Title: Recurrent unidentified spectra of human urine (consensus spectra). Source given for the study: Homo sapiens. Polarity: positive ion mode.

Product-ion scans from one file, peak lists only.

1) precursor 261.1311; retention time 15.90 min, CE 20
261.1311,1.000

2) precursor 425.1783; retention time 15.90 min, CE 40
57.9439,0.052
118.0292,0.056
124.0076,0.061
175.1476,0.055
193.0392,0.065
193.8571,0.049
203.8583,0.059
223.1008,0.059
249.0207,0.060
249.0795,0.137
249.1101,0.089
249.1459,1.000
267.0898,0.237
277.7346,0.059
285.1006,0.088
411.2450,0.057

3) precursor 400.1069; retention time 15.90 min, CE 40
54.9520,0.046
58.0775,0.049
65.9660,0.052
71.0004,0.051
87.9921,0.049
88.0657,0.043
103.0915,0.043
105.0697,0.043
129.0547,0.050
143.0493,0.056
147.0799,0.067
171.0440,0.068
175.0752,0.061
188.0474,0.065
192.2316,0.043
195.0759,0.069
203.0704,1.000
214.9177,0.060
241.0749,0.063
242.0781,0.107
315.1472,0.051
372.1564,0.056

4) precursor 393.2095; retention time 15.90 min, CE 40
53.9415,0.030
71.9058,0.022
78.8965,0.029
81.0479,0.018
85.0285,0.031
93.0700,0.030
100.0757,0.037
135.0805,0.038
205.1022,0.030
206.2180,0.029
213.2293,0.029
324.0129,0.020
343.2762,0.022
349.2284,0.019
375.1801,0.034
393.2096,1.000

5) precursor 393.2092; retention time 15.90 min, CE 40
50.9195,0.010
78.9573,0.018
86.1012,0.017
89.9375,0.011
100.0755,0.022
112.0989,0.018
141.0950,0.017
178.2152,0.014
197.1332,0.014
199.1122,0.023
217.0857,0.021
217.0972,0.049
217.1415,0.027
221.7552,0.017
229.7501,0.010
393.2095,1.000

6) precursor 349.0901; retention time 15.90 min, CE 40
145.1016,0.040
170.0605,1.000
171.0638,0.069
220.0070,0.042
263.0777,0.139
266.0296,0.063

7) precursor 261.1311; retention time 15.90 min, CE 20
261.1312,1.000

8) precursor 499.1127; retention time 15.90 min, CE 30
178.2261,0.096
291.0547,0.055
309.0653,0.156
323.0807,0.170
327.0764,0.080
341.0914,1.000
359.1017,0.237
393.0868,0.048

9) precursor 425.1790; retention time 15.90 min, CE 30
249.0209,0.109
249.0789,0.050
249.1113,0.148
249.1460,1.000
267.0314,0.146
267.0903,0.092
425.1788,0.068

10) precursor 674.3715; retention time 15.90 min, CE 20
114.0664,1.000

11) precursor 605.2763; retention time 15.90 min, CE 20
103.0390,0.005
133.0858,0.007
605.2759,1.000

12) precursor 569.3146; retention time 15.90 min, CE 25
170.0602,0.008
569.3145,1.000

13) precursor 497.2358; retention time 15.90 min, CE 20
321.1669,0.006
497.2357,1.000

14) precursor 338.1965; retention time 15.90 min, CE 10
279.1228,0.017
297.0429,0.023
297.0762,0.027
315.0539,0.013
315.1114,0.006
338.1965,1.000

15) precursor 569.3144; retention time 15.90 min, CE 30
170.0601,0.007
569.3144,1.000

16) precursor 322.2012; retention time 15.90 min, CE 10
85.0278,0.006
263.1275,0.028
281.0467,0.014
281.0688,0.013
282.0784,0.008
294.8944,0.019
299.0798,0.012
322.2011,1.000

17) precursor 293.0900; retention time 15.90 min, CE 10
206.0251,0.005
275.1281,0.008
293.0900,1.000

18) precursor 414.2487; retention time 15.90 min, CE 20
60.0802,0.029
85.0278,0.027
89.0590,0.008
133.0854,0.008
144.1012,0.006
171.1163,0.009
175.1112,0.007
189.1269,0.005
199.1115,0.012
217.1219,0.048
235.1324,0.017
237.1846,0.006
239.1257,0.007
257.0692,0.007
277.1433,0.017
291.1590,0.022
319.1539,0.028
414.2486,1.000

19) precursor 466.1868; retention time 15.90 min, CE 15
290.1545,0.052
466.1865,1.000

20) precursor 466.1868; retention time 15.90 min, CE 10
290.1547,0.007
466.1864,1.000

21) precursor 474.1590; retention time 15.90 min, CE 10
263.1275,0.014
298.1259,0.008
474.1583,1.000

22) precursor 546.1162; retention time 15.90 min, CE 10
370.0834,0.168
546.1156,1.000

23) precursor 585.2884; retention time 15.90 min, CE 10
585.2882,1.000

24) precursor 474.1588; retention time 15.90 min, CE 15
154.0686,0.014
263.1278,0.019
298.1259,0.068
298.1707,0.023
474.1584,1.000

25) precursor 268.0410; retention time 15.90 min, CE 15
136.0617,0.043
226.0190,0.139
240.0458,1.000
244.8858,0.242
245.0478,0.049
245.0696,0.078
268.0407,0.221

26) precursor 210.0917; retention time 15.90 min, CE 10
158.9883,0.006
168.9725,0.010
182.0968,0.007
186.9832,0.090
210.0916,1.000

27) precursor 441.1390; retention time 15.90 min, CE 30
129.0542,0.078
137.0593,1.000
138.0627,0.052

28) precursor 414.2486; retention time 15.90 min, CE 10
413.2686,0.005
414.2485,1.000

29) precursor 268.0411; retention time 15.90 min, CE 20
136.0618,0.042
198.0239,0.071
216.8907,0.049
223.0189,0.060
226.0189,0.222
226.8748,0.042
240.0457,1.000
244.8856,0.168
245.0470,0.077
245.0694,0.052
268.0405,0.051

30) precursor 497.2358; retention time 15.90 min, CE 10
496.2445,0.027
497.2357,1.000

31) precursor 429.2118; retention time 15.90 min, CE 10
87.0435,0.059
89.0592,0.185
103.0385,0.307
131.0698,0.044
133.0855,0.264
147.0648,0.064
175.0960,0.046
177.1117,0.112
191.0910,0.048
207.1223,0.040
235.1175,0.083
235.1689,1.000
236.1723,0.115
253.1795,0.127
411.1993,0.112

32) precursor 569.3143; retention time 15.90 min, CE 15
569.0796,0.005
569.3146,1.000

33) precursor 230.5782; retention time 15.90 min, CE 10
210.0649,1.000
219.0702,0.703

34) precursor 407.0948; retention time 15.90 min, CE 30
85.0279,0.048
121.0757,0.161
181.0101,0.051
191.0697,0.053
199.0210,0.182
231.0646,0.524
231.0981,0.163
231.1124,1.000
232.0680,0.041
232.1148,0.075
249.1076,0.051

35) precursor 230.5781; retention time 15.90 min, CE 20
55.0533,0.063
69.0691,0.090
73.0276,0.075
83.0848,0.052
97.0277,0.092
109.1006,0.064
135.0122,0.066
140.0589,0.057
158.0590,0.042
172.0566,0.045
181.0620,0.041
190.9861,0.058
192.0542,0.049
196.0674,0.078
201.0595,0.074
210.0649,1.000
219.0702,0.734

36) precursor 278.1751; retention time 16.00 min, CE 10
60.0432,0.121
149.0226,0.007
189.1270,0.009
213.9223,0.021
231.9330,0.015
236.9384,0.050
237.0432,0.005
237.9083,0.009
248.1644,0.019
254.9490,0.040
255.0538,0.056
255.8762,0.012
261.1333,0.015
273.0646,0.035
278.1751,1.000

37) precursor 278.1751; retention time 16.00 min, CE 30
60.0432,1.000
169.9322,0.045
213.9223,0.067
229.0744,0.048

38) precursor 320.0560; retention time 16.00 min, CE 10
132.0808,0.071
139.9824,0.140
178.2151,0.042
253.0452,0.051
260.0235,1.000
274.0512,0.042
278.0340,0.221
292.0616,0.097
297.0370,0.107
297.0841,0.091
302.1216,0.044

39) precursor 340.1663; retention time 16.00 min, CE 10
73.9048,0.010
80.9479,0.020
178.2263,0.038
250.8342,0.019
264.1981,0.016
298.8788,0.037
299.0799,0.022
316.3164,0.021
316.8905,0.028
317.0894,0.032
337.3857,0.019
340.1660,1.000

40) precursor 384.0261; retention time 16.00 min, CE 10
170.0602,0.085
178.2266,0.091
251.9680,0.047
268.0145,0.470
280.0148,0.185
281.9931,0.060
296.0100,0.257
299.0470,0.757
304.0139,0.063
308.0099,0.118
310.0251,0.040
317.0571,0.067
320.0094,0.088
322.0260,0.078
324.0043,0.088
326.0203,0.070
338.0199,0.146
343.0359,0.086
343.0722,1.000
354.0139,0.065
356.0304,0.060
360.8264,0.095
361.0828,0.618
384.0264,0.560
